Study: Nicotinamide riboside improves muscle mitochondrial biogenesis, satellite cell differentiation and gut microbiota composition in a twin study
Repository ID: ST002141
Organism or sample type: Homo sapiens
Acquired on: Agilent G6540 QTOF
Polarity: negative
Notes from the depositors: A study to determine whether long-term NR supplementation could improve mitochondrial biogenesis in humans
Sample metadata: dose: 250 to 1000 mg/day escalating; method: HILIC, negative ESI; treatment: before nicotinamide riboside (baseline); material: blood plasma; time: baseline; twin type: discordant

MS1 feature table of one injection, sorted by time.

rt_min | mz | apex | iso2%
2.80 | 416.995 | 9.2e2 | -
2.80 | 226.991 | 8.7e2 | -
2.80 | 657.005 | 8.7e2 | -
2.80 | 596.993 | 8.4e2 | -
2.80 | 646.998 | 8.0e2 | -
2.80 | 665.008 | 7.9e2 | -
2.80 | 614.994 | 7.9e2 | -
2.81 | 368.991 | 1.1e3 | -
2.81 | 447.003 | 1.1e3 | -
2.81 | 484.994 | 1.1e3 | -
2.81 | 336.992 | 9.7e2 | -
2.81 | 587.003 | 9.4e2 | -
2.81 | 566.999 | 9.1e2 | -
2.81 | 737.007 | 8.9e2 | -
2.81 | 492.998 | 8.3e2 | -
2.81 | 672.997 | 7.9e2 | -
2.82 | 510.999 | 1.2e3 | -
2.82 | 448.999 | 1.1e3 | -
2.82 | 546.998 | 1.0e3 | -
2.82 | 532.996 | 9.4e2 | -
2.82 | 322.992 | 8.5e2 | -
2.82 | 252.990 | 8.3e2 | -
2.83 | 633.001 | 1.0e3 | -
2.83 | 262.993 | 9.8e2 | -
2.83 | 542.994 | 9.6e2 | -
2.83 | 629.000 | 9.4e2 | -
2.83 | 432.998 | 8.3e2 | -
2.84 | 268.990 | 9.4e2 | -
2.84 | 642.999 | 8.4e2 | -
2.84 | 759.003 | 8.0e2 | -
2.85 | 350.991 | 1.2e3 | -
2.85 | 406.994 | 1.1e3 | -
2.85 | 562.996 | 1.0e3 | -
2.85 | 550.998 | 1.0e3 | -
2.85 | 415.003 | 9.6e2 | -
2.85 | 704.998 | 8.3e2 | -
2.85 | 462.992 | 8.2e2 | -
2.85 | 570.999 | 8.1e2 | -
2.86 | 637.001 | 8.9e2 | -
2.86 | 677.000 | 8.9e2 | -
2.86 | 757.003 | 8.5e2 | -
2.86 | 855.005 | 8.1e2 | -
2.86 | 544.996 | 8.0e2 | -
2.87 | 426.993 | 1.1e3 | -
2.87 | 482.996 | 1.0e3 | -
2.87 | 474.988 | 8.9e2 | -
2.87 | 334.996 | 8.7e2 | -
2.87 | 410.994 | 8.3e2 | -
2.87 | 286.985 | 8.1e2 | -
2.88 | 490.992 | 1.1e3 | -
2.88 | 382.998 | 9.4e2 | -
2.88 | 602.996 | 9.4e2 | -
2.88 | 611.001 | 9.3e2 | -
2.88 | 526.993 | 8.4e2 | -
2.88 | 524.997 | 8.1e2 | -
2.88 | 711.001 | 8.0e2 | -
2.89 | 693.000 | 9.3e2 | -
2.89 | 531.002 | 8.6e2 | -
2.89 | 841.004 | 8.4e2 | -
2.89 | 695.001 | 8.3e2 | -
2.89 | 626.996 | 8.2e2 | -
2.89 | 254.990 | 8.1e2 | -
2.89 | 606.996 | 7.9e2 | -
2.90 | 523.000 | 1.2e3 | -
2.90 | 663.000 | 9.5e2 | -
2.90 | 615.005 | 8.8e2 | -
2.90 | 701.002 | 8.6e2 | -
2.90 | 384.991 | 8.1e2 | -
2.91 | 424.989 | 9.9e2 | -
2.91 | 548.999 | 9.5e2 | -
2.91 | 354.988 | 9.4e2 | -
2.91 | 226.994 | 9.4e2 | -
2.91 | 366.992 | 8.7e2 | -
2.91 | 450.999 | 8.5e2 | -
2.91 | 283.001 | 8.2e2 | -
2.91 | 442.997 | 8.2e2 | -
2.91 | 683.002 | 7.9e2 | -
2.92 | 486.996 | 1.1e3 | -
2.92 | 480.998 | 1.0e3 | -
2.92 | 713.010 | 8.1e2 | -
2.92 | 448.987 | 8.1e2 | -
2.93 | 724.999 | 1.0e3 | -
2.93 | 468.991 | 9.0e2 | -
2.93 | 567.007 | 8.1e2 | -
2.93 | 773.003 | 7.9e2 | -
2.94 | 376.990 | 1.2e3 | -
2.94 | 438.997 | 1.1e3 | -
2.94 | 416.998 | 1.1e3 | -
2.94 | 580.996 | 9.3e2 | -
2.94 | 316.990 | 9.1e2 | -
2.94 | 540.990 | 9.0e2 | -
2.94 | 818.999 | 8.7e2 | -
2.94 | 362.996 | 7.9e2 | -
2.95 | 582.995 | 1.1e3 | -
2.95 | 432.994 | 1.1e3 | -
2.95 | 476.987 | 9.1e2 | -
2.95 | 616.995 | 9.0e2 | -
2.95 | 428.994 | 8.9e2 | -
2.95 | 352.992 | 8.5e2 | -
2.95 | 545.000 | 8.2e2 | -
2.96 | 500.995 | 1.2e3 | -
2.96 | 485.000 | 1.1e3 | -
2.96 | 460.994 | 9.4e2 | -
2.96 | 346.996 | 8.5e2 | -
2.96 | 402.995 | 8.3e2 | -
2.96 | 534.991 | 8.1e2 | -
2.96 | 747.001 | 8.0e2 | -
2.97 | 502.993 | 1.1e3 | -
2.97 | 394.994 | 1.0e3 | -
2.97 | 366.997 | 8.7e2 | -
2.97 | 673.001 | 8.7e2 | -
2.97 | 684.996 | 8.5e2 | -
2.97 | 793.000 | 8.3e2 | -
2.97 | 320.998 | 7.9e2 | -
2.98 | 256.988 | 1.1e3 | -
2.98 | 578.996 | 1.0e3 | -
2.98 | 517.001 | 1.0e3 | -
2.98 | 386.993 | 9.5e2 | -
2.98 | 619.005 | 9.2e2 | -
2.98 | 342.984 | 8.7e2 | -
2.98 | 627.008 | 8.6e2 | -
2.98 | 298.993 | 8.6e2 | -
2.98 | 388.997 | 8.4e2 | -
2.98 | 572.999 | 8.3e2 | -
2.99 | 661.008 | 1.2e3 | -
2.99 | 448.995 | 1.0e3 | -
2.99 | 348.993 | 9.6e2 | -
2.99 | 552.993 | 9.4e2 | -
2.99 | 306.999 | 9.4e2 | -
2.99 | 598.998 | 9.2e2 | -
2.99 | 398.995 | 9.0e2 | -
2.99 | 812.999 | 8.7e2 | -
2.99 | 450.998 | 8.5e2 | -
2.99 | 534.998 | 8.5e2 | -
2.99 | 378.998 | 8.0e2 | -
3.00 | 248.961 | 1.2e3 | -
3.00 | 324.994 | 1.1e3 | -
3.00 | 400.992 | 1.1e3 | -
3.00 | 685.006 | 8.7e2 | -
3.00 | 731.000 | 8.6e2 | -
3.00 | 655.000 | 8.2e2 | -
3.00 | 570.991 | 8.0e2 | -
3.00 | 512.998 | 8.0e2 | -
3.01 | 590.994 | 9.4e2 | -
3.01 | 705.006 | 8.9e2 | -
3.01 | 729.001 | 8.7e2 | -
3.01 | 304.989 | 7.9e2 | -
3.02 | 568.996 | 9.9e2 | -
3.02 | 522.995 | 9.7e2 | -
3.02 | 336.988 | 9.6e2 | -
3.02 | 492.996 | 9.2e2 | -
3.02 | 1033.981 | 8.6e2 | -
3.02 | 341.000 | 8.5e2 | -
3.02 | 478.995 | 8.3e2 | -
3.02 | 410.993 | 8.0e2 | -
3.02 | 576.998 | 7.9e2 | -
3.03 | 250.994 | 1.1e3 | -
3.03 | 438.992 | 1.1e3 | -
3.03 | 422.998 | 1.0e3 | -
3.03 | 118.993 | 9.6e2 | -
3.03 | 614.997 | 9.0e2 | -
3.03 | 444.993 | 8.9e2 | -
3.03 | 496.996 | 8.3e2 | -
3.03 | 248.964 | 8.3e2 | -
3.03 | 494.988 | 8.1e2 | -
3.04 | 470.993 | 1.0e3 | -
3.04 | 505.001 | 9.4e2 | -
3.04 | 563.006 | 9.4e2 | -
3.04 | 626.996 | 9.4e2 | -
3.04 | 583.006 | 9.4e2 | -
3.04 | 379.000 | 9.4e2 | -
3.04 | 442.996 | 8.6e2 | -
3.04 | 342.990 | 8.6e2 | -
3.05 | 434.997 | 1.1e3 | -
3.05 | 466.997 | 1.0e3 | -
3.05 | 530.994 | 9.6e2 | -
3.05 | 637.000 | 9.5e2 | -
3.05 | 414.997 | 9.1e2 | -
3.05 | 696.997 | 9.0e2 | -
3.05 | 306.998 | 8.0e2 | -
3.06 | 554.998 | 1.0e3 | -
3.06 | 540.993 | 9.9e2 | -
3.06 | 450.993 | 9.7e2 | -
3.06 | 420.997 | 9.4e2 | -
3.06 | 713.003 | 9.2e2 | -
3.06 | 660.999 | 8.3e2 | -
3.06 | 645.001 | 8.3e2 | -
3.06 | 593.005 | 8.1e2 | -
3.06 | 230.991 | 7.9e2 | -
3.06 | 384.998 | 7.9e2 | -
3.08 | 350.994 | 1.1e3 | -
3.08 | 597.002 | 1.1e3 | -
3.08 | 490.996 | 1.1e3 | -
3.08 | 632.996 | 1.0e3 | -
3.08 | 538.995 | 9.9e2 | -
3.08 | 586.998 | 9.7e2 | -
3.08 | 601.001 | 9.1e2 | -
3.08 | 482.999 | 7.9e2 | -
3.09 | 426.989 | 1.0e3 | -
3.09 | 300.993 | 9.8e2 | -
